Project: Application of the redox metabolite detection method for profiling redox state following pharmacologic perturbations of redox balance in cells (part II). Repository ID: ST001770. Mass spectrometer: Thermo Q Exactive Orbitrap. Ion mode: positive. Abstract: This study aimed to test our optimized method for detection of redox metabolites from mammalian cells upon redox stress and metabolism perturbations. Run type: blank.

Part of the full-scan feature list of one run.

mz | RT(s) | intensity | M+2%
301.141 | 168 | 5.5e4 | -
335.157 | 168 | 5.4e4 | -
117.102 | 168 | 5.3e4 | -
216.160 | 168 | 5.0e4 | -
272.972 | 168 | 4.7e4 | -
186.009 | 168 | 4.5e4 | -
179.092 | 168 | 4.4e4 | -
236.149 | 168 | 4.1e4 | -
376.060 | 168 | 4.1e4 | -
142.939 | 170 | 5.5e4 | -
225.148 | 170 | 5.4e4 | -
613.182 | 170 | 5.0e4 | -
225.196 | 170 | 4.1e4 | -
157.097 | 172 | 5.2e4 | -
663.453 | 172 | 5.1e4 | -
248.113 | 174 | 4.8e4 | -
477.311 | 174 | 4.8e4 | -
155.070 | 174 | 4.3e4 | -
408.309 | 176 | 4.9e4 | -
211.133 | 176 | 4.8e4 | -
130.065 | 176 | 4.7e4 | -
138.055 | 176 | 4.4e4 | -
206.067 | 176 | 4.0e4 | -
405.300 | 178 | 5.5e4 | -
175.112 | 178 | 5.4e4 | -
227.128 | 178 | 5.3e4 | -
416.373 | 181 | 5.2e4 | -
198.149 | 181 | 4.9e4 | -
237.185 | 181 | 4.9e4 | -
179.092 | 181 | 4.9e4 | -
198.113 | 181 | 4.7e4 | -
515.413 | 181 | 4.7e4 | -
196.126 | 181 | 4.6e4 | -
161.107 | 181 | 4.4e4 | -
281.247 | 181 | 4.4e4 | -
358.295 | 181 | 4.1e4 | -
151.075 | 181 | 4.0e4 | -
625.236 | 181 | 3.5e4 | -
196.145 | 183 | 5.4e4 | -
262.144 | 183 | 5.1e4 | -
388.394 | 183 | 5.0e4 | -
135.081 | 183 | 4.5e4 | -
246.134 | 183 | 4.5e4 | -
279.180 | 183 | 4.3e4 | -
344.034 | 185 | 3.9e4 | -
144.102 | 187 | 4.8e4 | -
327.078 | 189 | 5.5e4 | -
322.295 | 189 | 5.4e4 | -
168.978 | 189 | 5.3e4 | -
204.913 | 189 | 5.3e4 | -
380.337 | 189 | 5.3e4 | -
156.102 | 189 | 5.1e4 | -
179.128 | 189 | 4.8e4 | -
687.200 | 189 | 4.6e4 | -
202.922 | 189 | 4.6e4 | -
181.159 | 189 | 4.3e4 | -
72.081 | 189 | 4.1e4 | -
215.128 | 189 | 4.0e4 | -
590.426 | 189 | 3.7e4 | -
167.143 | 192 | 5.4e4 | -
371.315 | 192 | 4.9e4 | -
381.297 | 192 | 4.6e4 | -
663.454 | 192 | 4.5e4 | -
158.081 | 194 | 5.3e4 | -
446.348 | 194 | 4.5e4 | -
346.031 | 194 | 4.5e4 | -
173.153 | 194 | 4.3e4 | -
116.107 | 194 | 4.2e4 | -
187.133 | 194 | 4.2e4 | -
245.175 | 196 | 4.7e4 | -
184.920 | 196 | 4.3e4 | -
297.082 | 196 | 4.2e4 | -
139.087 | 196 | 4.1e4 | -
269.247 | 196 | 3.8e4 | -
361.366 | 198 | 5.3e4 | -
198.185 | 198 | 5.1e4 | -
275.258 | 198 | 4.7e4 | -
402.016 | 198 | 4.7e4 | -
128.071 | 198 | 4.3e4 | -
335.158 | 200 | 5.1e4 | -
214.253 | 200 | 4.6e4 | -
193.159 | 200 | 4.2e4 | -
489.361 | 200 | 3.7e4 | -
458.348 | 202 | 4.4e4 | -
199.097 | 202 | 3.7e4 | -
181.086 | 202 | 3.3e4 | -
318.227 | 205 | 5.5e4 | -
211.133 | 205 | 4.6e4 | -
173.117 | 205 | 4.5e4 | -
268.191 | 205 | 4.4e4 | -
262.144 | 207 | 5.0e4 | -
204.913 | 207 | 4.9e4 | -
137.096 | 207 | 4.3e4 | -
369.384 | 207 | 4.0e4 | -
225.185 | 209 | 5.1e4 | -
279.231 | 209 | 4.3e4 | -
251.128 | 211 | 5.4e4 | -
175.112 | 211 | 5.0e4 | -
214.253 | 211 | 4.9e4 | -
477.311 | 211 | 4.8e4 | -
106.086 | 211 | 4.7e4 | -
198.124 | 211 | 4.1e4 | -
130.050 | 211 | 3.7e4 | -
121.101 | 213 | 5.4e4 | -
254.183 | 213 | 4.7e4 | -
173.081 | 213 | 4.6e4 | -
187.097 | 213 | 4.5e4 | -
237.185 | 216 | 5.3e4 | -
221.074 | 216 | 5.0e4 | -
196.145 | 216 | 4.7e4 | -
463.147 | 218 | 4.9e4 | -
277.180 | 218 | 4.9e4 | -
158.081 | 218 | 4.9e4 | -
233.211 | 218 | 3.8e4 | -
232.169 | 220 | 5.0e4 | -
381.298 | 220 | 4.9e4 | -
137.108 | 220 | 4.4e4 | -
380.337 | 222 | 4.8e4 | -
104.107 | 222 | 4.6e4 | -
156.102 | 222 | 4.6e4 | -
166.098 | 222 | 4.4e4 | -
275.258 | 224 | 5.4e4 | -
157.122 | 224 | 5.3e4 | -
411.431 | 224 | 5.0e4 | -
221.074 | 224 | 4.4e4 | -
264.253 | 224 | 4.0e4 | -
140.082 | 226 | 5.4e4 | -
125.084 | 226 | 5.4e4 | -
326.146 | 226 | 5.3e4 | -
179.092 | 226 | 5.2e4 | -
539.164 | 226 | 5.1e4 | -
166.107 | 226 | 4.9e4 | -
446.348 | 226 | 4.7e4 | -
266.160 | 226 | 4.6e4 | -
173.154 | 226 | 4.5e4 | -
142.939 | 226 | 4.4e4 | -
752.513 | 226 | 4.1e4 | -
117.102 | 229 | 5.3e4 | -
206.139 | 229 | 4.8e4 | -
128.071 | 229 | 4.6e4 | -
178.131 | 229 | 4.6e4 | -
224.164 | 229 | 4.4e4 | -
308.279 | 229 | 3.6e4 | -
214.253 | 231 | 4.8e4 | -
204.913 | 235 | 5.4e4 | -
254.183 | 235 | 5.3e4 | -
115.112 | 235 | 4.4e4 | -
411.431 | 235 | 4.0e4 | -
141.066 | 235 | 3.7e4 | -
237.185 | 237 | 5.5e4 | -
202.144 | 237 | 5.3e4 | -
402.016 | 237 | 5.2e4 | -
577.414 | 237 | 5.0e4 | -
279.180 | 237 | 4.9e4 | -
272.972 | 237 | 4.8e4 | -
106.086 | 237 | 4.7e4 | -
135.081 | 237 | 4.2e4 | -
613.181 | 237 | 4.2e4 | -
760.219 | 240 | 5.1e4 | -
242.175 | 240 | 5.1e4 | -
266.160 | 240 | 4.6e4 | -
357.147 | 240 | 4.2e4 | -
173.117 | 240 | 3.6e4 | -
294.227 | 242 | 5.3e4 | -
416.374 | 242 | 5.0e4 | -
179.128 | 242 | 4.6e4 | -
164.136 | 244 | 5.1e4 | -
220.133 | 244 | 4.9e4 | -
170.129 | 244 | 4.8e4 | -
178.036 | 244 | 4.2e4 | -
218.139 | 246 | 5.2e4 | -
278.203 | 246 | 5.2e4 | -
95.060 | 246 | 5.1e4 | -
512.416 | 246 | 4.9e4 | -
417.040 | 246 | 4.7e4 | -
463.147 | 246 | 4.7e4 | -
139.087 | 246 | 4.4e4 | -
157.086 | 248 | 5.4e4 | -
312.228 | 248 | 5.2e4 | -
259.190 | 248 | 5.1e4 | -
296.918 | 248 | 5.1e4 | -
502.374 | 248 | 5.0e4 | -
198.124 | 248 | 4.7e4 | -
213.094 | 248 | 4.4e4 | -
227.128 | 248 | 4.4e4 | -
225.185 | 251 | 5.4e4 | -
267.172 | 251 | 5.2e4 | -
317.191 | 251 | 5.0e4 | -
237.185 | 251 | 5.0e4 | -
159.100 | 251 | 4.9e4 | -
613.182 | 251 | 4.9e4 | -
270.279 | 251 | 4.7e4 | -
179.092 | 251 | 4.0e4 | -
144.102 | 253 | 5.4e4 | -
332.185 | 253 | 4.5e4 | -
284.331 | 257 | 5.2e4 | -
170.129 | 257 | 3.7e4 | -
288.225 | 259 | 5.1e4 | -
221.074 | 259 | 5.1e4 | -
173.117 | 259 | 4.6e4 | -
227.183 | 259 | 4.6e4 | -
167.143 | 259 | 4.5e4 | -
138.091 | 259 | 4.3e4 | -
326.147 | 259 | 4.2e4 | -
186.113 | 261 | 5.4e4 | -
225.196 | 261 | 5.1e4 | -
392.288 | 261 | 4.6e4 | -
137.096 | 261 | 4.6e4 | -
332.280 | 261 | 4.5e4 | -
225.149 | 261 | 4.5e4 | -
380.337 | 261 | 3.9e4 | -
237.170 | 264 | 5.4e4 | -
116.107 | 264 | 5.4e4 | -
322.295 | 264 | 5.1e4 | -
400.097 | 264 | 4.9e4 | -
228.123 | 264 | 4.7e4 | -
304.300 | 264 | 4.4e4 | -
158.081 | 264 | 4.4e4 | -
446.348 | 264 | 4.3e4 | -
317.192 | 264 | 4.1e4 | -
149.096 | 264 | 4.1e4 | -
150.128 | 266 | 5.3e4 | -
193.159 | 266 | 4.7e4 | -
196.126 | 268 | 5.2e4 | -
121.101 | 268 | 4.5e4 | -
277.180 | 268 | 4.3e4 | -
196.145 | 268 | 3.8e4 | -
216.159 | 270 | 5.0e4 | -
680.479 | 270 | 3.2e4 | -
246.170 | 272 | 5.0e4 | -
266.160 | 272 | 4.6e4 | -
403.361 | 272 | 4.6e4 | -
181.159 | 272 | 4.5e4 | -
140.082 | 272 | 4.4e4 | -
125.084 | 272 | 4.0e4 | -
179.092 | 275 | 4.7e4 | -
138.091 | 275 | 4.4e4 | -
296.918 | 277 | 5.1e4 | -
136.076 | 277 | 4.4e4 | -
125.107 | 279 | 5.2e4 | -
186.009 | 279 | 5.1e4 | -
270.279 | 279 | 4.9e4 | -
184.920 | 279 | 4.8e4 | -
380.337 | 279 | 4.8e4 | -
252.025 | 279 | 4.5e4 | -
224.164 | 279 | 4.5e4 | -
178.131 | 279 | 4.1e4 | -
163.112 | 279 | 4.0e4 | -
533.388 | 279 | 3.7e4 | -
236.149 | 279 | 3.4e4 | -
186.149 | 281 | 5.1e4 | -
262.144 | 281 | 4.7e4 | -
371.162 | 281 | 4.5e4 | -
127.087 | 281 | 4.1e4 | -
145.986 | 281 | 3.7e4 | -
254.183 | 283 | 4.6e4 | -
102.128 | 283 | 4.3e4 | -
687.200 | 283 | 3.8e4 | -
468.389 | 285 | 5.5e4 | -
212.087 | 285 | 5.4e4 | -
106.086 | 285 | 5.3e4 | -
447.396 | 285 | 5.1e4 | -
282.279 | 285 | 4.9e4 | -
227.128 | 285 | 4.8e4 | -
165.091 | 285 | 4.5e4 | -
254.994 | 285 | 4.4e4 | -
408.309 | 285 | 4.3e4 | -
397.270 | 285 | 4.3e4 | -
204.088 | 285 | 4.1e4 | -
317.192 | 288 | 5.5e4 | -
332.185 | 288 | 5.5e4 | -
473.103 | 288 | 5.0e4 | -
241.216 | 288 | 4.9e4 | -
225.148 | 288 | 4.2e4 | -
214.253 | 288 | 3.6e4 | -
308.206 | 289 | 1.4e4 | -
187.097 | 290 | 5.5e4 | -
198.149 | 290 | 5.3e4 | -
116.071 | 292 | 5.4e4 | -
237.185 | 292 | 5.3e4 | -
223.064 | 292 | 5.2e4 | -
259.190 | 292 | 5.0e4 | -
198.112 | 294 | 5.2e4 | -
402.882 | 294 | 5.1e4 | -
304.299 | 294 | 4.8e4 | -
279.180 | 294 | 4.6e4 | -
209.069 | 294 | 4.1e4 | -
142.939 | 294 | 4.0e4 | -
282.279 | 296 | 5.0e4 | -
405.300 | 296 | 4.4e4 | -
127.087 | 301 | 5.4e4 | -
109.101 | 301 | 5.3e4 | -
156.102 | 301 | 5.1e4 | -
157.122 | 301 | 4.9e4 | -
463.147 | 301 | 4.8e4 | -
280.175 | 301 | 4.8e4 | -
279.232 | 301 | 4.5e4 | -
175.112 | 301 | 3.7e4 | -
266.173 | 301 | 3.5e4 | -
424.363 | 303 | 5.4e4 | -
199.133 | 303 | 5.2e4 | -
150.128 | 303 | 4.8e4 | -
181.159 | 303 | 4.5e4 | -
157.086 | 303 | 4.2e4 | -
312.228 | 305 | 5.4e4 | -
138.091 | 305 | 4.8e4 | -
200.128 | 305 | 4.4e4 | -
167.143 | 305 | 4.3e4 | -
400.097 | 307 | 5.4e4 | -
251.128 | 307 | 5.3e4 | -
327.201 | 307 | 5.3e4 | -
408.308 | 307 | 5.1e4 | -
228.123 | 307 | 4.9e4 | -
242.284 | 307 | 4.8e4 | -
254.994 | 307 | 4.7e4 | -
417.040 | 307 | 4.7e4 | -
135.081 | 307 | 4.6e4 | -
215.164 | 307 | 4.4e4 | -
614.483 | 307 | 4.0e4 | -
115.112 | 307 | 3.9e4 | -
564.359 | 309 | 5.4e4 | -
232.169 | 309 | 5.4e4 | -
225.148 | 309 | 5.3e4 | -
446.348 | 309 | 5.3e4 | -
218.139 | 309 | 5.1e4 | -
448.364 | 309 | 5.0e4 | -
126.091 | 309 | 4.9e4 | -
389.257 | 309 | 4.9e4 | -
225.196 | 309 | 4.9e4 | -
533.388 | 309 | 4.4e4 | -
319.078 | 309 | 4.3e4 | -
312.253 | 309 | 3.6e4 | -
301.141 | 312 | 5.4e4 | -
708.487 | 312 | 5.4e4 | -
158.118 | 312 | 4.2e4 | -
206.067 | 312 | 3.8e4 | -
226.097 | 312 | 3.8e4 | -
186.149 | 314 | 4.9e4 | -
266.160 | 314 | 4.8e4 | -
117.102 | 314 | 4.7e4 | -
326.147 | 314 | 4.6e4 | -
227.183 | 314 | 4.3e4 | -
187.097 | 314 | 4.2e4 | -
463.146 | 314 | 3.8e4 | -
213.148 | 316 | 5.0e4 | -
121.101 | 316 | 4.4e4 | -
294.227 | 318 | 5.4e4 | -
252.025 | 318 | 5.2e4 | -
198.113 | 320 | 4.7e4 | -
179.128 | 320 | 4.5e4 | -
214.253 | 320 | 4.5e4 | -
458.347 | 320 | 4.2e4 | -
353.266 | 323 | 5.5e4 | -
279.232 | 323 | 5.0e4 | -
290.269 | 323 | 3.4e4 | -
280.175 | 325 | 5.4e4 | -
533.443 | 325 | 5.4e4 | -
127.087 | 325 | 4.9e4 | -
267.171 | 325 | 4.7e4 | -
179.092 | 325 | 4.5e4 | -
238.165 | 325 | 4.5e4 | -
338.943 | 325 | 4.0e4 | -
196.118 | 325 | 3.4e4 | -
254.994 | 327 | 5.5e4 | -
223.064 | 327 | 4.9e4 | -
116.071 | 327 | 4.7e4 | -
551.219 | 327 | 3.9e4 | -
191.111 | 327 | 3.5e4 | -
308.279 | 327 | 3.5e4 | -
236.149 | 329 | 5.1e4 | -
225.148 | 329 | 4.9e4 | -
109.101 | 329 | 4.8e4 | -
138.091 | 329 | 4.6e4 | -
157.097 | 329 | 4.6e4 | -
144.102 | 329 | 4.1e4 | -
326.146 | 331 | 4.2e4 | -
392.288 | 331 | 4.1e4 | -
187.097 | 331 | 3.9e4 | -
614.483 | 331 | 3.3e4 | -
539.163 | 334 | 4.9e4 | -
424.864 | 334 | 4.7e4 | -
199.133 | 334 | 4.7e4 | -
196.126 | 334 | 4.6e4 | -
251.070 | 334 | 4.2e4 | -
168.138 | 334 | 4.1e4 | -
463.147 | 334 | 3.4e4 | -
174.113 | 336 | 4.6e4 | -
204.088 | 336 | 4.1e4 | -
262.165 | 336 | 3.7e4 | -
256.165 | 338 | 4.3e4 | -
251.128 | 340 | 4.4e4 | -
173.081 | 340 | 4.1e4 | -
193.122 | 342 | 5.4e4 | -
159.157 | 342 | 5.4e4 | -
270.885 | 342 | 5.2e4 | -
229.143 | 342 | 4.8e4 | -
128.071 | 342 | 4.6e4 | -
206.067 | 342 | 4.4e4 | -
181.086 | 342 | 3.8e4 | -
371.315 | 344 | 5.5e4 | -
